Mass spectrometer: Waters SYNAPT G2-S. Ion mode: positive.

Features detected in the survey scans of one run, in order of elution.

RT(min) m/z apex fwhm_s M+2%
0.26 428.044 3.4e3 8 -
0.30 372.318 1.2e6 12 4
0.30 344.286 1.1e6 10 3
0.30 316.254 1.1e6 12 2
0.30 288.222 9.9e5 12 2
0.30 400.349 7.8e5 10 3
0.30 260.190 7.5e5 12 1
0.30 85.029 7.7e4 12 -
0.30 201.115 2.9e4 12 -
0.30 659.532 2.8e4 6 -
0.30 229.147 2.8e4 10 -
0.30 631.500 2.7e4 6 -
0.30 603.469 2.4e4 8 -
0.30 257.179 1.6e4 10 -
0.30 285.210 1.2e4 6 -
0.30 313.242 1.0e4 6 -
0.30 743.627 8.7e3 6 -
0.30 60.081 4.6e3 14 -
0.30 341.274 3.8e3 8 -
0.30 155.145 1.9e3 6 -
0.30 605.475 1.8e3 12 -
0.30 175.100 1.3e3 16 -
0.30 183.177 1.0e3 6 -
0.30 283.171 9.1e2 16 -
0.30 302.201 8.7e2 10 -
0.33 575.436 2.1e4 8 -
0.33 414.365 2.0e4 8 -
0.33 547.404 1.4e4 8 -
0.33 144.104 8.8e3 14 -
0.33 519.373 8.6e3 8 -
0.33 386.333 7.2e3 8 -
0.33 358.301 6.0e3 8 -
0.33 442.397 5.3e3 6 -
0.33 533.389 4.4e3 8 -
0.33 589.452 3.9e3 8 -
0.33 477.325 3.7e3 14 -
0.33 505.356 3.5e3 8 -
0.33 463.309 3.1e3 8 -
0.33 260.214 3.0e3 8 -
0.33 561.420 3.0e3 8 -
0.33 372.347 1.8e3 8 -
0.33 127.113 1.7e3 12 -
0.33 711.222 9.2e2 16 -
0.33 274.170 8.4e2 12 -
0.37 218.142 2.0e5 14 1
0.37 204.126 1.5e5 14 1
0.37 162.115 6.7e4 17 1
0.37 159.067 1.4e4 14 -
0.37 145.051 8.7e3 17 -
0.37 394.299 4.1e3 10 -
0.37 103.040 3.5e3 19 -
0.37 338.235 3.3e3 10 -
0.37 251.130 3.1e3 8 -
0.37 310.204 3.0e3 10 -
0.37 366.267 3.0e3 8 -
0.37 279.161 2.9e3 8 -
0.37 223.097 2.9e3 14 -
0.37 307.193 2.6e3 11 -
0.37 335.224 2.2e3 10 -
0.37 282.171 2.1e3 6 -
0.37 422.331 2.1e3 8 -
0.37 102.092 1.1e3 14 -
0.37 410.273 6.3e2 11 -
0.40 497.487 3.4e3 7 -
0.40 200.072 4.7e2 9 -
0.43 332.315 4.3e2 23 -
0.49 687.214 1.7e3 40 -
0.49 256.968 1.0e3 124 -
0.49 835.249 1.0e3 11 -
0.49 306.312 5.5e2 23 -
0.49 488.519 4.4e2 36 -
0.49 282.056 3.7e2 60 -
0.52 142.037 1.2e3 128 -
0.52 142.978 6.5e2 43 -
0.52 614.189 5.3e2 19 -
0.52 124.089 4.3e2 11 -
0.52 143.039 3.7e2 19 -
0.52 402.415 3.4e2 81 -
0.56 762.232 7.9e2 82 -
0.56 984.296 6.1e2 32 -
0.56 983.290 6.0e2 19 -
0.56 144.034 3.6e2 19 -
0.59 538.173 1.1e3 94 -
0.59 1054.322 9.4e2 15 -
0.59 1057.324 8.0e2 24 -
0.59 550.640 7.8e2 38 -
0.59 503.116 6.4e2 40 -
0.59 240.991 6.1e2 69 -
0.59 309.874 3.6e2 17 -
0.62 752.249 6.2e2 54 -
0.62 104.994 4.3e2 17 -
0.65 759.236 3.9e3 560 -
0.65 429.096 7.8e2 19 -
0.65 357.075 6.3e2 9 -
0.65 705.149 5.0e2 20 -
0.65 763.233 3.4e2 24 -
0.65 96.923 3.2e2 92 -
0.71 536.174 2.5e3 148 -
0.71 982.296 1.8e3 146 -
0.71 123.942 1.3e3 43 -
